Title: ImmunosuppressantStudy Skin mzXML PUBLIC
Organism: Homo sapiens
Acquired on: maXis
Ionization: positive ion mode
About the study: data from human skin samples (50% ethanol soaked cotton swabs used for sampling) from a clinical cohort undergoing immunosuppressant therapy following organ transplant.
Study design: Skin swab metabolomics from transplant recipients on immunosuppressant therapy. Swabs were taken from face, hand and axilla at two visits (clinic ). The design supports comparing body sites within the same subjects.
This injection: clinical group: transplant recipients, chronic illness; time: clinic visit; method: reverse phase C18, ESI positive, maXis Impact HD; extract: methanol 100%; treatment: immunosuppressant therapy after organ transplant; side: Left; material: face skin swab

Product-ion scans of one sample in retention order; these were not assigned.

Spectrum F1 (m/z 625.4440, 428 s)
281.1887,3
331.9536,5
351.9590,3
393.9680,5
415.9698,4
419.3272,3
455.9861,4
475.9892,3
477.9879,7
540.0049,18
541.0102,9
558.0158,8
622.0283,100
623.0292,49

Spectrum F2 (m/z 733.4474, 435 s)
151.0699,11
171.1003,9
179.1059,11
227.1311,12
228.1248,12
259.1407,9
307.1500,12
347.1489,9
418.2351,10
437.2117,14
533.3474,10
545.3497,22
731.4497,17
733.4476,100

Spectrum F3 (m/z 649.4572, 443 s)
85.0414,9
109.1033,11
145.1039,15
184.0746,100
199.0222,13
211.0940,9
213.1280,8
286.2293,8
410.2788,9
444.3701,10
477.3126,9
615.3202,9
647.4077,10
647.4564,18

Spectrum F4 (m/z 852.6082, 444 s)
135.0832,4
137.1347,4
152.0947,4
189.1170,5
245.1421,8
283.1681,4
293.2151,4
385.3067,4
507.3424,4
662.4051,4
849.5361,6
850.5258,4
850.5933,4
852.6073,100

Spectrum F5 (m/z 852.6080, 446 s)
97.0659,2
105.0165,2
137.1346,2
138.1088,2
151.1041,2
169.0878,2
305.1741,2
362.3005,2
367.2017,2
647.4171,2
849.5507,3
850.5053,2
850.5856,2
852.6086,100

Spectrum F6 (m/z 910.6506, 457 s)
123.0820,3
173.1534,2
184.0702,3
219.1383,2
422.2929,2
456.3720,3
471.2710,2
509.3450,5
521.3368,2
537.3697,2
545.3066,2
907.5704,2
908.5972,4
910.6503,100

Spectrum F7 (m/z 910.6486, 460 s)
153.0843,3
167.1033,3
267.1518,3
313.2766,3
381.3109,3
399.2013,3
505.3502,3
510.3716,3
523.3607,4
524.3640,3
907.5464,5
907.5912,4
908.6135,6
910.6516,100

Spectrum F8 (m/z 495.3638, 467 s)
93.0733,10
117.0916,7
143.0839,6
159.1169,6
173.1568,8
187.1441,7
205.1994,8
219.1531,7
221.0883,6
253.1013,8
314.7842,7
329.0721,6
374.0694,6
495.3615,100

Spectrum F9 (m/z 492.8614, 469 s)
115.1120,50
117.0926,81
135.1149,49
173.1556,100
191.1042,47
233.1725,73
273.1811,55
311.2146,90
313.1940,69
369.2636,50
387.2729,64
389.2528,50
447.2946,68
491.3380,58

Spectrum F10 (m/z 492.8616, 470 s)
111.0790,70
117.0919,99
118.0958,68
121.1034,65
173.1532,100
231.1962,71
233.1762,67
369.2667,81
371.2411,67
427.3085,94
429.2751,71
430.2903,63
445.3139,78
485.3403,80

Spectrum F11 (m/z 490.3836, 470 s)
115.1117,38
117.0938,97
137.0508,34
173.1534,100
175.1332,48
181.0782,36
231.2001,56
312.2210,45
313.1930,49
369.2638,66
387.2711,47
389.2475,42
429.2849,49
487.3196,46

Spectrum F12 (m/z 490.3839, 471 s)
96.0887,86
115.1112,100
117.0926,76
127.1151,61
137.1324,76
203.1876,48
221.1535,65
271.1508,53
273.1658,51
369.2553,61
387.2718,61
445.3165,94
485.3495,58
486.3348,51

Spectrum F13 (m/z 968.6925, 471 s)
111.0769,1
143.1131,2
173.1503,2
175.1331,1
189.1108,1
193.1357,2
231.1949,1
280.2303,1
385.2796,1
494.3637,1
965.6687,1
966.6144,4
966.6726,2
968.6920,100

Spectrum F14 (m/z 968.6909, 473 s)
109.1027,7
115.1124,7
252.1013,7
265.1443,7
341.1531,7
457.2350,7
479.3907,7
527.1890,7
535.4100,7
537.3694,9
632.9067,7
965.7416,8
966.6812,7
968.6912,100

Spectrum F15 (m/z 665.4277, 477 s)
123.1170,13
159.1228,10
184.0739,100
189.0901,14
209.0779,20
211.0937,14
231.1375,13
353.2321,16
409.1828,12
495.2607,13
496.2648,12
663.4334,26
663.4844,44
665.4324,82

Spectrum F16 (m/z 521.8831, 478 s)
115.0857,49
115.1135,66
117.0917,40
135.0811,55
149.0794,39
173.1549,76
175.1306,86
223.0947,70
231.1878,50
233.1723,67
317.2060,49
519.3267,55
519.3679,100
520.3597,39

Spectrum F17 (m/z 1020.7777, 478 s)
115.1131,24
117.0923,13
159.1396,6
173.1538,100
174.1582,7
175.1331,14
231.1970,17
233.1762,8
289.2379,12
347.2807,5
505.3495,6
535.3544,6
537.3752,8
1020.7753,50

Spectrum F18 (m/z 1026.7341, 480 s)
116.1171,1
173.1526,5
174.1579,3
227.1358,1
233.1186,1
295.1828,1
382.8990,1
404.2667,1
561.3833,1
701.4775,1
1022.7782,3
1023.7788,1
1024.7870,1
1026.7344,100

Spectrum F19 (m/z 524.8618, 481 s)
115.1117,3
173.1542,10
177.0940,3
209.1181,5
311.2174,3
331.2100,6
371.2391,4
387.2731,3
427.3049,4
445.3156,5
505.3363,3
522.4078,3
522.5931,3
524.8609,100

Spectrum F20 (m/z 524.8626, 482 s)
115.1134,4
173.1559,6
191.1094,3
209.1141,3
210.1210,4
265.1031,3
311.2196,6
313.2051,3
371.2439,3
372.2436,3
387.2764,4
389.2584,4
429.2895,4
524.8615,100

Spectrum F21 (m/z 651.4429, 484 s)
93.0739,5
184.0722,4
197.0781,7
395.2025,9
396.2050,5
455.3644,4
463.3418,5
477.3469,14
483.3785,5
492.3257,6
505.3509,9
648.4453,4
649.4314,10
651.4434,100

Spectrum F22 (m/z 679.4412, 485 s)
89.0571,10
125.0951,10
227.1275,18
439.1978,15
495.2723,18
505.3450,10
506.3499,12
551.3260,17
552.3252,11
607.3922,24
608.4071,13
663.4575,12
677.4547,28
679.4388,100

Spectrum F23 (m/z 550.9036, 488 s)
115.1143,25
173.1541,58
209.0831,29
211.1268,25
233.1770,49
267.1130,33
283.2018,24
293.2271,34
311.2015,25
331.2036,26
341.3050,32
427.3054,35
508.7883,26
549.3769,100

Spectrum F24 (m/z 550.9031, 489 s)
115.1133,40
117.0911,82
173.1359,37
173.1547,100
174.1595,23
231.1973,69
233.1751,38
311.2219,27
369.2620,36
371.2441,39
387.2704,26
429.2811,37
504.3496,22
549.3754,91

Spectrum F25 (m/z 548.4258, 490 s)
115.1120,41
117.0928,48
173.1536,100
175.1334,24
231.1914,15
233.1738,32
311.2209,14
341.3060,16
342.3085,14
369.2626,15
371.2374,20
427.3022,14
485.3445,15
505.3353,15

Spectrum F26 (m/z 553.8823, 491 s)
115.1141,3
117.0926,3
173.1550,4
311.2156,3
369.2603,5
370.2650,3
371.2378,3
387.2654,2
427.2993,3
429.2784,5
430.2844,2
485.3423,3
551.3901,20
553.8827,100

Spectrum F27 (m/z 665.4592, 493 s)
125.0972,5
184.0738,12
211.0943,9
409.2202,13
410.2213,5
439.2045,6
477.3509,12
495.2669,16
505.3468,13
506.3532,6
551.3278,10
607.3896,7
663.4767,20
665.4601,100

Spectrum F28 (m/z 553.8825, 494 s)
125.0579,5
173.1534,7
225.1168,6
311.2181,6
369.2652,5
370.2605,4
371.2417,6
427.3000,5
429.2782,4
446.2791,5
447.2913,4
550.6283,8
551.6387,6
553.8818,100

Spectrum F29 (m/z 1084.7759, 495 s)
115.1164,6
128.0621,6
158.1263,5
173.1545,8
196.1028,5
281.1646,5
317.1716,8
467.3378,6
591.4194,7
603.4141,5
640.4791,5
685.4140,7
1047.0817,5
1084.7754,100

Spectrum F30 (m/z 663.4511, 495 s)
184.0737,40
439.2020,34
440.2058,22
495.2644,100
496.2669,25
505.3563,20
551.3281,68
552.3303,17
599.4228,17
607.3884,19
608.3958,20
661.4239,18
661.4662,23
663.4532,72
